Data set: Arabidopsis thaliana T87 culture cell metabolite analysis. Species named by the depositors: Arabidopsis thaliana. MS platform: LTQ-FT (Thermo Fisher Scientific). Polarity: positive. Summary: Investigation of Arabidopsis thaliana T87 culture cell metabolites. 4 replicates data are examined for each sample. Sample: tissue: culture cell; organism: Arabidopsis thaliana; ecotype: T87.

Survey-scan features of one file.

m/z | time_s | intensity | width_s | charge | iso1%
343.748 | 2845 | 3.2e3 | 5 | - | -
685.461 | 2846 | 2.3e3 | 12 | - | -
224.185 | 2847 | 3.1e3 | 13 | - | -
391.285 | 2848 | 4.5e3 | 15 | - | -
266.232 | 2850 | 2.2e4 | 47 | - | -
229.141 | 2850 | 4.4e3 | 11 | - | -
708.466 | 2852 | 7.3e3 | 17 | - | -
714.516 | 2854 | 3.9e3 | 38 | - | -
272.191 | 2855 | 5.0e3 | 39 | - | -
576.411 | 2855 | 4.5e3 | 11 | - | -
702.486 | 2857 | 2.4e3 | 11 | - | -
709.496 | 2858 | 2.3e3 | 9 | - | -
249.206 | 2860 | 2.2e4 | 20 | 1 | 20
664.464 | 2861 | 8.9e3 | 12 | - | -
576.411 | 2861 | 4.7e3 | 22 | - | -
507.272 | 2861 | 3.8e3 | 7 | - | -
207.159 | 2861 | 3.5e3 | 11 | - | -
731.461 | 2862 | 4.1e3 | 20 | - | -
685.462 | 2863 | 3.1e3 | 6 | - | -
272.191 | 2864 | 3.7e3 | 6 | - | -
391.285 | 2864 | 5.6e3 | 28 | - | -
229.141 | 2864 | 4.1e3 | 10 | - | -
252.217 | 2865 | 4.3e3 | 8 | - | -
294.264 | 2867 | 2.3e4 | 35 | 1 | 21
687.476 | 2867 | 3.9e3 | 23 | - | -
575.505 | 2870 | 3.6e3 | 16 | - | -
532.385 | 2871 | 3.6e3 | 16 | - | -
271.188 | 2872 | 3.0e4 | 87 | - | -
267.235 | 2872 | 3.7e3 | 15 | - | -
702.487 | 2872 | 2.4e3 | 6 | - | -
294.265 | 2874 | 1.4e4 | 11 | - | -
729.445 | 2874 | 4.9e3 | 12 | - | -
687.510 | 2874 | 3.4e3 | 19 | - | -
252.216 | 2875 | 5.5e3 | 18 | - | -
752.516 | 2875 | 4.0e3 | 39 | - | -
229.141 | 2876 | 4.8e3 | 8 | - | -
466.284 | 2879 | 2.9e3 | 15 | - | -
207.159 | 2880 | 2.2e3 | 9 | - | -
295.267 | 2881 | 4.1e3 | 11 | - | -
709.458 | 2881 | 3.0e3 | 6 | - | -
343.749 | 2881 | 2.2e3 | 7 | - | -
223.462 | 2883 | 3.9e3 | 10 | - | -
708.490 | 2884 | 6.8e3 | 18 | - | -
450.270 | 2887 | 7.0e3 | 28 | - | -
223.458 | 2887 | 2.9e3 | 7 | - | -
513.304 | 2888 | 7.6e3 | 12 | - | -
271.188 | 2889 | 3.3e4 | 27 | - | -
472.252 | 2889 | 4.8e3 | 19 | - | -
267.236 | 2889 | 3.8e3 | 11 | - | -
702.487 | 2889 | 2.9e3 | 8 | - | -
449.267 | 2890 | 2.8e4 | 31 | - | -
249.206 | 2890 | 2.4e4 | 80 | 1 | 21
493.231 | 2890 | 5.4e3 | 25 | - | -
224.185 | 2890 | 3.6e3 | 15 | - | -
224.633 | 2890 | 2.2e3 | 8 | - | -
508.349 | 2891 | 9.0e3 | 9 | - | -
471.249 | 2892 | 1.5e4 | 30 | - | -
295.267 | 2893 | 5.1e3 | 38 | - | -
252.217 | 2893 | 4.9e3 | 9 | - | -
272.191 | 2893 | 4.9e3 | 13 | - | -
685.461 | 2893 | 3.3e3 | 25 | - | -
704.502 | 2895 | 2.8e3 | 45 | - | -
449.273 | 2895 | 2.7e3 | 14 | - | -
919.506 | 2896 | 3.5e3 | 5 | - | -
466.294 | 2897 | 1.4e4 | 30 | - | -
449.258 | 2897 | 4.8e3 | 32 | - | -
708.467 | 2898 | 8.3e3 | 15 | - | -
712.500 | 2900 | 6.7e3 | 11 | - | -
229.141 | 2900 | 4.2e3 | 8 | - | -
223.461 | 2900 | 4.1e3 | 6 | - | -
467.297 | 2901 | 3.5e3 | 11 | - | -
224.185 | 2902 | 3.8e3 | 8 | - | -
643.588 | 2902 | 2.9e3 | 7 | - | -
576.411 | 2903 | 5.4e3 | 17 | - | -
249.207 | 2904 | 1.2e4 | 7 | - | -
223.459 | 2904 | 3.0e3 | 12 | - | -
391.286 | 2909 | 3.8e3 | 16 | - | -
733.479 | 2912 | 8.4e3 | 42 | - | -
252.217 | 2912 | 5.3e3 | 17 | - | -
532.385 | 2912 | 3.8e3 | 38 | - | -
250.209 | 2912 | 3.8e3 | 41 | - | -
266.232 | 2913 | 1.7e4 | 6 | 1 | 27
620.438 | 2913 | 8.0e3 | 46 | - | -
343.749 | 2913 | 3.4e3 | 35 | - | -
729.527 | 2914 | 4.4e3 | 15 | - | -
575.505 | 2916 | 2.7e3 | 7 | - | -
272.191 | 2919 | 5.8e3 | 5 | - | -
687.511 | 2919 | 2.4e3 | 7 | - | -
450.269 | 2920 | 2.5e3 | 6 | - | -
713.513 | 2921 | 8.9e3 | 59 | - | -
229.141 | 2922 | 4.5e3 | 11 | - | -
705.527 | 2924 | 1.2e4 | 43 | - | -
752.516 | 2926 | 3.4e3 | 18 | - | -
734.483 | 2927 | 4.2e3 | 26 | - | -
648.324 | 2928 | 6.4e3 | 10 | - | -
731.460 | 2928 | 4.8e3 | 17 | - | -
714.516 | 2929 | 4.1e3 | 33 | - | -
224.185 | 2930 | 3.3e3 | 29 | - | -
625.248 | 2931 | 4.7e3 | 9 | - | -
272.191 | 2932 | 4.8e3 | 11 | - | -
